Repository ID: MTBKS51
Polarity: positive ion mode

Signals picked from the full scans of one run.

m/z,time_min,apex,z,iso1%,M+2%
501.416,16.73,1.4e2,-,-,-
726.636,16.73,1.2e2,-,-,-
583.482,16.73,9.8e1,-,-,-
369.322,16.73,8.6e1,-,-,-
716.563,16.73,8.5e1,-,-,-
689.535,16.73,8.1e1,-,-,-
707.499,16.73,6.1e1,-,-,-
717.545,16.73,6.0e1,-,-,-
720.735,16.73,4.7e1,-,-,-
485.488,16.73,4.2e1,-,-,-
428.423,16.73,4.1e1,-,-,-
657.560,16.74,1.6e2,-,-,-
672.635,16.74,1.5e2,-,-,-
500.417,16.74,1.0e2,-,-,-
525.424,16.74,9.2e1,-,-,-
570.590,16.74,8.3e1,-,-,-
402.301,16.74,5.8e1,-,-,-
834.642,16.74,5.5e1,-,-,-
519.467,16.74,1.7e2,-,-,-
371.312,16.74,1.4e2,-,-,-
675.654,16.74,9.2e1,-,-,-
789.618,16.74,5.5e1,-,-,-
439.393,16.75,1.4e2,-,-,-
682.617,16.75,1.3e2,-,-,-
661.630,16.75,1.2e2,-,-,-
553.447,16.75,9.6e1,-,-,-
701.567,16.75,9.3e1,-,-,-
681.577,16.75,8.6e1,-,-,-
695.585,16.75,8.2e1,-,-,-
704.692,16.75,8.2e1,-,-,-
663.464,16.75,5.9e1,-,-,-
715.683,16.75,4.9e1,-,-,-
678.685,16.76,1.1e2,-,-,-
710.628,16.76,8.6e1,-,-,-
713.618,16.76,8.1e1,-,-,-
273.172,16.76,7.8e1,-,-,-
412.384,16.76,7.6e1,-,-,-
409.356,16.76,7.1e1,-,-,-
749.555,16.76,7.1e1,-,-,-
431.333,16.76,6.4e1,-,-,-
365.290,16.76,4.4e1,-,-,-
557.465,16.77,1.8e2,-,-,-
392.300,16.77,1.8e2,-,-,-
593.579,16.77,1.8e2,-,-,-
455.401,16.77,1.6e2,-,-,-
666.680,16.77,1.3e2,-,-,-
700.553,16.77,1.1e2,-,-,-
539.445,16.77,1.1e2,-,-,-
484.491,16.77,1.0e2,-,-,-
786.628,16.77,6.4e1,-,-,-
217.108,16.77,5.1e1,-,-,-
452.414,16.78,1.8e2,-,-,-
543.454,16.78,1.6e2,-,-,-
582.484,16.78,1.2e2,-,-,-
471.370,16.78,1.1e2,-,-,-
408.357,16.78,9.6e1,-,-,-
419.343,16.78,8.2e1,-,-,-
745.587,16.78,6.9e1,-,-,-
752.673,16.78,6.4e1,-,-,-
787.605,16.78,5.4e1,-,-,-
571.482,16.79,1.8e2,-,-,-
652.666,16.79,1.6e2,-,-,-
658.626,16.79,1.5e2,-,-,-
690.678,16.79,1.5e2,-,-,-
459.362,16.79,1.4e2,-,-,-
515.431,16.79,1.4e2,-,-,-
645.605,16.79,1.3e2,-,-,-
425.380,16.79,1.3e2,-,-,-
484.484,16.79,1.1e2,-,-,-
655.565,16.79,1.1e2,-,-,-
697.588,16.79,9.9e1,-,-,-
446.356,16.79,9.4e1,-,-,-
689.660,16.79,7.2e1,-,-,-
355.303,16.79,6.7e1,-,-,-
688.536,16.79,6.1e1,-,-,-
733.576,16.79,5.9e1,-,-,-
816.615,16.79,5.5e1,-,-,-
720.591,16.79,4.8e1,-,-,-
678.675,16.79,1.5e2,1,56,-
335.281,16.79,1.2e2,-,-,-
850.245,16.79,1.1e2,-,-,-
541.444,16.79,1.1e2,-,-,-
514.439,16.79,1.1e2,-,-,-
470.460,16.79,1.1e2,-,-,-
851.251,16.79,1.0e2,1,70,-
511.396,16.79,7.6e1,-,-,-
732.723,16.79,6.7e1,-,-,-
382.334,16.79,6.5e1,-,-,-
791.609,16.79,6.4e1,-,-,-
633.599,16.80,1.8e2,-,-,-
624.640,16.80,1.8e2,-,-,-
516.442,16.80,1.6e2,-,-,-
619.596,16.80,1.5e2,-,-,-
453.407,16.80,1.4e2,-,-,-
409.363,16.80,6.8e1,-,-,-
768.676,16.80,6.7e1,-,-,-
653.680,16.80,6.1e1,-,-,-
291.255,16.80,5.4e1,-,-,-
363.296,16.80,4.4e1,-,-,-
686.645,16.81,1.4e2,-,-,-
555.459,16.81,1.3e2,-,-,-
415.306,16.81,1.1e2,-,-,-
746.573,16.81,1.0e2,1,75,-
500.406,16.81,9.5e1,-,-,-
744.582,16.81,9.0e1,-,-,-
639.658,16.81,7.9e1,-,-,-
444.353,16.81,5.9e1,-,-,-
759.588,16.81,5.0e1,-,-,-
756.598,16.81,4.7e1,-,-,-
469.410,16.82,1.9e2,-,-,-
619.586,16.82,1.8e2,-,-,-
487.388,16.82,1.6e2,-,-,-
543.458,16.82,1.5e2,-,-,-
423.365,16.82,1.4e2,-,-,-
381.321,16.82,1.2e2,-,-,-
495.361,16.82,1.2e2,-,-,-
597.614,16.82,1.1e2,-,-,-
663.488,16.82,1.0e2,-,-,-
443.344,16.82,1.0e2,-,-,-
483.381,16.82,8.9e1,-,-,-
426.399,16.82,8.6e1,-,-,-
616.454,16.82,7.4e1,-,-,-
472.378,16.82,7.4e1,-,-,-
389.292,16.82,6.4e1,-,-,-
921.713,16.82,4.5e1,-,-,-
461.383,16.83,1.6e2,-,-,-
424.375,16.83,1.6e2,-,-,-
502.433,16.83,1.5e2,-,-,-
527.436,16.83,1.4e2,-,-,-
511.502,16.83,1.4e2,-,-,-
513.416,16.83,1.3e2,-,-,-
497.387,16.83,1.1e2,-,-,-
689.527,16.83,7.8e1,-,-,-
817.619,16.83,4.1e1,-,-,-
503.432,16.84,1.6e2,-,-,-
685.595,16.84,1.5e2,-,-,-
726.645,16.84,1.4e2,-,-,-
583.492,16.84,1.3e2,-,-,-
631.588,16.84,1.3e2,-,-,-
682.604,16.84,1.2e2,-,-,-
471.377,16.84,1.1e2,-,-,-
457.360,16.84,1.0e2,-,-,-
540.165,16.84,9.6e1,-,-,-
403.303,16.84,9.4e1,-,-,-
460.384,16.84,9.4e1,-,-,-
408.364,16.84,8.9e1,-,-,-
725.615,16.84,7.8e1,-,-,-
711.592,16.84,7.5e1,-,-,-
539.165,16.85,1.6e2,-,-,-
700.572,16.85,1.3e2,-,-,-
597.507,16.85,1.3e2,-,-,-
335.285,16.85,1.1e2,-,-,-
550.186,16.85,6.5e1,-,-,-
533.366,16.85,6.4e1,-,-,-
427.397,16.85,6.1e1,-,-,-
368.319,16.85,5.9e1,-,-,-
413.390,16.85,5.1e1,-,-,-
587.511,16.85,1.8e2,-,-,-
465.411,16.85,1.7e2,-,-,-
676.666,16.85,1.7e2,1,70,-
703.555,16.85,1.1e2,-,-,-
486.398,16.85,1.1e2,-,-,-
429.322,16.85,1.0e2,-,-,-
666.573,16.85,9.3e1,-,-,-
556.581,16.85,8.6e1,-,-,-
744.571,16.85,7.4e1,-,-,-
499.507,16.85,7.1e1,-,-,-
217.111,16.85,5.3e1,-,-,-
103.961,16.85,4.1e1,-,-,-
626.547,16.86,1.8e2,-,-,-
617.573,16.86,1.4e2,-,-,-
700.664,16.86,1.2e2,-,-,-
722.632,16.86,1.1e2,-,-,-
422.374,16.86,9.7e1,-,-,-
727.617,16.86,8.8e1,-,-,-
426.394,16.86,8.4e1,-,-,-
402.297,16.86,7.1e1,-,-,-
745.577,16.86,6.9e1,-,-,-
355.302,16.86,5.8e1,-,-,-
509.475,16.87,1.9e2,-,-,-
512.414,16.87,1.4e2,-,-,-
649.633,16.87,1.2e2,-,-,-
377.298,16.87,7.3e1,-,-,-
786.616,16.87,5.4e1,-,-,-
627.535,16.88,1.6e2,-,-,-
655.561,16.88,1.1e2,-,-,-
713.619,16.88,1.1e2,-,-,-
691.694,16.88,6.8e1,-,-,-
467.351,16.88,4.9e1,-,-,-
530.459,16.89,1.6e2,-,-,-
511.390,16.89,6.1e1,-,-,-
476.420,16.90,1.7e2,-,-,-
481.445,16.90,1.6e2,-,-,-
714.631,16.90,1.5e2,-,-,-
647.622,16.90,1.4e2,-,-,-
499.402,16.90,1.3e2,-,-,-
500.418,16.90,1.1e2,-,-,-
471.369,16.90,1.1e2,-,-,-
653.538,16.90,9.8e1,-,-,-
816.640,16.90,6.2e1,-,-,-
370.331,16.90,5.0e1,-,-,-
598.527,16.90,1.7e2,-,-,-
371.314,16.90,1.1e2,-,-,-
484.493,16.90,9.9e1,-,-,-
669.584,16.90,9.6e1,-,-,-
411.359,16.90,8.9e1,-,-,-
788.609,16.90,8.1e1,-,-,-
625.648,16.90,7.8e1,-,-,-
689.677,16.90,7.5e1,-,-,-
611.182,16.90,6.5e1,-,-,-
368.315,16.90,5.5e1,-,-,-
499.515,16.90,5.3e1,-,-,-
349.291,16.90,4.8e1,-,-,-
719.710,16.90,3.9e1,-,-,-
490.434,16.91,1.8e2,-,-,-
699.594,16.91,1.3e2,-,-,-
692.701,16.91,1.1e2,-,-,-
610.520,16.91,1.1e2,-,-,-
652.553,16.91,1.0e2,-,-,-
617.476,16.91,8.7e1,-,-,-
665.551,16.91,8.5e1,-,-,-
513.516,16.91,8.0e1,-,-,-
567.447,16.91,6.9e1,-,-,-
661.495,16.91,5.9e1,-,-,-
609.515,16.92,1.1e2,-,-,-
664.540,16.92,1.0e2,-,-,-
446.361,16.92,9.5e1,-,-,-
470.472,16.92,9.3e1,-,-,-
273.174,16.92,8.3e1,-,-,-
514.533,16.92,6.5e1,-,-,-
389.290,16.92,5.8e1,-,-,-
949.738,16.92,4.5e1,-,-,-
664.660,16.93,1.8e2,-,-,-
726.634,16.93,1.3e2,-,-,-
686.649,16.93,1.2e2,-,-,-
659.613,16.93,1.1e2,-,-,-
486.405,16.93,9.6e1,-,-,-
366.321,16.93,9.1e1,-,-,-
706.712,16.93,8.7e1,-,-,-
409.353,16.93,7.0e1,-,-,-
741.637,16.93,7.0e1,-,-,-
427.397,16.93,6.3e1,-,-,-
217.108,16.93,5.1e1,-,-,-
539.537,16.94,1.7e2,-,-,-
455.396,16.94,1.6e2,-,-,-
441.372,16.94,1.6e2,-,-,-
696.624,16.94,1.2e2,-,-,-
651.664,16.94,8.9e1,-,-,-
458.365,16.94,6.5e1,-,-,-
652.664,16.95,1.4e2,-,-,-
650.536,16.95,1.4e2,-,-,-
789.459,16.95,9.3e1,-,-,-
570.600,16.95,8.9e1,-,-,-
354.292,16.95,7.4e1,-,-,-
357.268,16.96,1.2e2,-,-,-
335.278,16.96,1.1e2,-,-,-
665.673,16.96,1.0e2,-,-,-
747.563,16.96,8.0e1,-,-,-
761.217,16.96,4.9e1,-,-,-
484.484,16.96,1.1e2,1,42,-
625.638,16.96,9.6e1,-,-,-
355.299,16.96,6.9e1,-,-,-
428.413,16.96,5.8e1,-,-,-
444.351,16.96,5.4e1,-,-,-
489.415,16.97,1.6e2,-,-,-
672.635,16.97,1.6e2,-,-,-
423.358,16.97,1.3e2,-,-,-
702.686,16.97,1.0e2,-,-,-
367.310,16.97,9.0e1,-,-,-
369.323,16.97,8.3e1,-,-,-
738.662,16.97,8.2e1,-,-,-
478.433,16.98,1.8e2,-,-,-
640.576,16.98,1.7e2,-,-,-
567.568,16.98,1.6e2,-,-,-
649.643,16.98,1.4e2,-,-,-
661.635,16.98,1.2e2,-,-,-
706.704,16.98,9.7e1,-,-,-
713.619,16.99,1.2e2,-,-,-
740.641,16.99,1.1e2,-,-,-
711.609,16.99,8.8e1,-,-,-
727.636,16.99,8.2e1,-,-,-
754.670,16.99,7.9e1,-,-,-
431.339,16.99,6.6e1,-,-,-
612.651,16.99,5.9e1,-,-,-
935.726,16.99,5.0e1,-,-,-
486.505,16.99,4.8e1,-,-,-
686.632,17.00,1.6e2,-,-,-
699.605,17.00,1.5e2,-,-,-
652.673,17.00,1.4e2,-,-,-
668.611,17.00,1.4e2,-,-,-
661.519,17.00,1.0e2,-,-,-
680.702,17.00,9.7e1,-,-,-
489.338,17.00,6.5e1,-,-,-
708.727,17.00,6.4e1,-,-,-
418.333,17.00,5.4e1,-,-,-
406.332,17.01,1.2e2,-,-,-
338.631,17.01,9.9e1,-,-,-
668.600,17.01,1.5e2,-,-,-
725.597,17.01,1.0e2,-,-,-
746.563,17.01,9.9e1,-,-,-
226.184,17.01,9.5e1,-,-,-
486.395,17.01,9.2e1,-,-,-
384.349,17.01,8.5e1,-,-,-
677.517,17.01,8.1e1,-,-,-
352.317,17.01,7.2e1,-,-,-
788.602,17.01,7.1e1,-,-,-
730.715,17.01,6.8e1,-,-,-
413.382,17.01,4.9e1,-,-,-
475.397,17.02,1.7e2,-,-,-
599.515,17.02,1.7e2,-,-,-
643.554,17.02,1.5e2,-,-,-
568.465,17.02,1.5e2,-,-,-
692.682,17.02,1.3e2,-,-,-
597.497,17.02,1.3e2,-,-,-
637.645,17.02,1.1e2,-,-,-
408.356,17.02,9.4e1,-,-,-
745.584,17.02,7.6e1,-,-,-
514.538,17.02,6.3e1,-,-,-
649.628,17.03,1.8e2,-,-,-
657.566,17.03,1.8e2,-,-,-
455.413,17.03,1.7e2,-,-,-
688.664,17.03,1.7e2,1,43,-
726.638,17.03,1.6e2,-,-,-
312.330,17.03,1.4e2,-,-,-
583.474,17.03,1.4e2,-,-,-
740.648,17.03,1.2e2,1,72,92
146.984,17.03,6.3e1,-,-,-
427.311,17.03,5.3e1,-,-,-
681.707,17.03,5.3e1,-,-,-
515.428,17.04,1.6e2,-,-,-
455.425,17.04,1.6e2,-,-,-
639.536,17.04,1.4e2,-,-,-
499.405,17.04,1.3e2,-,-,-
415.306,17.04,1.3e2,-,-,-
703.544,17.04,1.1e2,-,-,-
471.368,17.04,9.3e1,-,-,-
717.560,17.04,8.6e1,-,-,-
499.503,17.04,6.7e1,-,-,-
500.517,17.04,5.8e1,-,-,-
712.626,17.05,1.8e2,-,-,-
682.624,17.05,1.7e2,-,-,-
489.409,17.05,1.7e2,-,-,-
513.418,17.05,1.7e2,-,-,-
424.378,17.05,1.7e2,-,-,-
627.543,17.05,1.6e2,-,-,-
583.593,17.05,1.5e2,-,-,-
701.607,17.05,1.4e2,-,-,-
540.448,17.05,1.4e2,-,-,-
658.508,17.05,1.3e2,-,-,-
667.571,17.05,9.9e1,-,-,-
525.426,17.05,9.5e1,-,-,-
709.587,17.05,9.4e1,-,-,-
511.395,17.05,9.1e1,-,-,-
382.340,17.05,6.8e1,-,-,-
784.643,17.05,6.3e1,-,-,-
418.330,17.05,6.3e1,-,-,-
816.619,17.05,6.1e1,-,-,-
447.367,17.06,1.7e2,-,-,-
696.606,17.06,1.4e2,-,-,-
655.568,17.06,1.3e2,-,-,-
625.537,17.06,1.3e2,-,-,-
423.363,17.06,1.3e2,-,-,-
623.519,17.06,1.2e2,-,-,-
417.317,17.06,1.2e2,-,-,-
395.340,17.06,1.1e2,-,-,-
718.715,17.06,1.1e2,-,-,-
719.554,17.06,8.3e1,-,-,-
367.312,17.06,7.7e1,-,-,-
412.386,17.06,7.1e1,-,-,-
444.355,17.06,7.1e1,-,-,-
404.318,17.06,5.9e1,-,-,-
450.404,17.07,1.8e2,-,-,-
543.455,17.07,1.7e2,-,-,-
758.220,17.07,1.6e2,1,75,59
617.571,17.07,1.6e2,-,-,-
699.596,17.07,1.6e2,-,-,-
481.338,17.07,1.3e2,-,-,-
405.322,17.07,1.3e2,-,-,-
595.484,17.07,1.2e2,-,-,-
746.574,17.07,1.1e2,-,-,-
747.581,17.07,9.6e1,-,-,-
723.614,17.07,7.2e1,-,-,-
720.712,17.07,7.2e1,-,-,-
377.303,17.07,6.6e1,-,-,-
537.168,17.07,6.4e1,-,-,-
671.583,17.07,1.7e2,-,-,-
555.455,17.07,1.3e2,-,-,-
483.467,17.07,1.3e2,-,-,-
541.443,17.07,1.2e2,-,-,-
541.556,17.07,1.0e2,-,-,-
730.701,17.07,9.4e1,-,-,-
687.650,17.07,9.2e1,-,-,-
788.610,17.07,7.8e1,1,66,-
785.620,17.07,6.9e1,-,-,-
685.594,17.08,1.6e2,-,-,-
661.637,17.08,1.3e2,-,-,-
484.490,17.08,1.2e2,-,-,-
403.304,17.08,1.2e2,-,-,-
394.339,17.08,1.2e2,-,-,-
380.330,17.08,1.1e2,-,-,-
